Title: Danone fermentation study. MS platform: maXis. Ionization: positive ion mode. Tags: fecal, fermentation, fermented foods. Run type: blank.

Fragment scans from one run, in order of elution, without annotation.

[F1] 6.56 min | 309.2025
Product m/z|RelativeIntensity [%]
140.9956|7
141.0944|9
154.9375|6
205.9463|7
234.0602|7
249.1334|7
263.1544|8
292.2725|6
297.0551|9
309.2032|100

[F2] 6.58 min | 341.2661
Product m/z|RelativeIntensity [%]
105.0311|18
163.0741|100
164.0736|11
172.9480|12
191.9358|9
261.1101|6
295.2280|6
297.1954|7
339.1118|28
341.2684|33

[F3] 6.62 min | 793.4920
Product m/z|RelativeIntensity [%]
139.0783|6
357.1904|8
376.8554|7
392.8455|6
747.4822|25
748.5110|11
789.5297|7
790.3765|6
790.5596|8
793.4872|100

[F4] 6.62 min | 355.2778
Product m/z|RelativeIntensity [%]
137.0686|8
148.0913|6
165.1336|8
174.1503|7
177.1311|7
245.2349|6
310.3325|6
331.3026|20
332.3017|13
355.2824|100

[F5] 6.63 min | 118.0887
Product m/z|RelativeIntensity [%]
76.9316|4
94.9418|3
99.9353|4
118.0847|100

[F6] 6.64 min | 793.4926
Product m/z|RelativeIntensity [%]
121.0266|4
284.8900|7
292.9095|4
365.0944|5
382.8639|7
598.7654|4
672.9966|4
689.4437|4
747.4935|14
793.4892|100

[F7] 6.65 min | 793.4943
Product m/z|RelativeIntensity [%]
272.8560|4
365.1403|9
480.0823|4
485.3050|6
708.2544|4
747.4957|6
748.4802|8
789.5728|7
790.5611|5
793.4902|100

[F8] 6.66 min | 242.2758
Product m/z|RelativeIntensity [%]
85.1012|100
123.1176|17
142.9467|40
155.0697|23
213.9732|25

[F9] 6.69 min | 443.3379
Product m/z|RelativeIntensity [%]
148.9625|7
163.0758|14
164.0809|7
233.0905|7
255.0082|9
259.0401|7
315.0997|8
366.9307|8
396.8329|8
443.3319|100

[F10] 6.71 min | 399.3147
Product m/z|RelativeIntensity [%]
136.9293|74
209.1529|66
223.0929|74
283.2624|69
323.2256|66
327.3011|74
352.8986|80
381.3036|100
383.3329|74
397.2780|80

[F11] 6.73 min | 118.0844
Product m/z|RelativeIntensity [%]
76.9311|5
118.0858|100

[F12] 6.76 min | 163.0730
Product m/z|RelativeIntensity [%]
105.0328|53
106.0206|5
116.9738|6
135.0402|5
163.0753|100

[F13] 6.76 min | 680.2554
Product m/z|RelativeIntensity [%]
228.0445|5
337.0435|4
337.1039|48
338.1047|4
338.1233|5
363.2504|4
365.1345|100
366.1411|20
368.1411|4
677.4645|5

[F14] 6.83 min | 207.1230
Product m/z|RelativeIntensity [%]
83.0556|6
124.0880|11
148.0847|16
150.0629|6
156.9685|5
165.1120|43
166.1008|29
201.9190|7
204.0536|8
207.1267|100

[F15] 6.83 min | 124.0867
Product m/z|RelativeIntensity [%]
123.0890|19
124.0370|26
124.0850|100

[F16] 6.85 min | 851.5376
Product m/z|RelativeIntensity [%]
87.0245|8
87.0502|10
337.1028|10
660.7870|10
747.4989|11
808.0184|13
808.9879|9
847.5836|15
848.5872|9
851.5381|100

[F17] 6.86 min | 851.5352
Product m/z|RelativeIntensity [%]
203.1372|7
261.1892|8
296.8637|6
534.7524|7
560.9825|8
611.7033|6
805.5270|13
808.0104|9
847.5508|9
851.5370|100

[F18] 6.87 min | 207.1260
Product m/z|RelativeIntensity [%]
83.0550|9
124.0870|26
125.0695|7
147.0818|12
148.0852|25
165.0901|7
165.1118|73
166.0936|13
207.1230|100

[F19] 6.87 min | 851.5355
Product m/z|RelativeIntensity [%]
87.0419|4
365.1377|4
382.8842|4
730.4467|3
805.5235|10
808.0096|12
808.5440|4
847.5786|9
848.5804|8
851.5290|100

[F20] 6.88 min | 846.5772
Product m/z|RelativeIntensity [%]
87.0444|49
227.9260|22
527.3643|20
557.8398|18
747.5255|24
805.5403|21
807.5206|21
807.9947|29
844.4482|22
846.5764|100

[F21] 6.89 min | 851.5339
Product m/z|RelativeIntensity [%]
87.0420|15
160.9624|7
747.4794|8
805.5109|17
807.9994|29
809.0131|9
847.5984|8
848.5771|23
849.5733|9
851.5359|100

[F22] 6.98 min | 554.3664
Product m/z|RelativeIntensity [%]
175.1313|15
242.2760|10
255.2305|8
337.1026|24
338.0931|8
457.0702|8
527.9982|9
551.6356|9
552.3478|9
554.3704|100

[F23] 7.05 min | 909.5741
Product m/z|RelativeIntensity [%]
265.0034|7
451.0626|7
617.9921|7
828.1759|9
863.5818|11
864.6077|8
865.5660|7
905.6138|11
906.6040|8
909.5851|100

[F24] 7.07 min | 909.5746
Product m/z|RelativeIntensity [%]
244.8957|5
752.8238|5
783.3185|4
805.5532|4
806.4830|4
863.5726|11
905.6185|13
906.6457|5
907.5599|4
909.5797|100

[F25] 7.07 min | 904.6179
Product m/z|RelativeIntensity [%]
87.0437|26
157.1162|18
203.1242|31
221.0320|20
299.1489|28
357.1891|20
383.6859|16
863.5787|29
867.4089|19
904.6166|100

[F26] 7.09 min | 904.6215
Product m/z|RelativeIntensity [%]
87.0435|71
203.1255|37
310.9088|35
358.8254|35
374.1912|28
456.9031|33
634.7455|35
863.5816|30
900.5622|32
904.6133|100

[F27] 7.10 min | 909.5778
Product m/z|RelativeIntensity [%]
87.0386|7
274.8937|4
557.9512|5
562.1089|5
724.9404|4
863.5594|9
864.5643|7
865.9767|5
905.6249|8
909.5799|100

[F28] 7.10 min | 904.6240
Product m/z|RelativeIntensity [%]
87.0429|100
543.7808|24
748.4889|21
750.2726|31
758.9870|24
803.0184|22
807.5087|23
863.5700|64
870.5807|21
904.6240|95

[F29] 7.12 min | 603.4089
Product m/z|RelativeIntensity [%]
89.0586|10
132.1035|7
216.1236|9
270.8963|11
365.1355|23
366.1473|8
509.1945|7
539.1079|8
586.4557|9
603.4061|100

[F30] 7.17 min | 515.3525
Product m/z|RelativeIntensity [%]
115.0772|8
172.0786|5
337.1003|12
391.0758|9
416.1575|8
416.8022|9
429.3205|6
477.3267|7
496.3154|9
515.3589|100
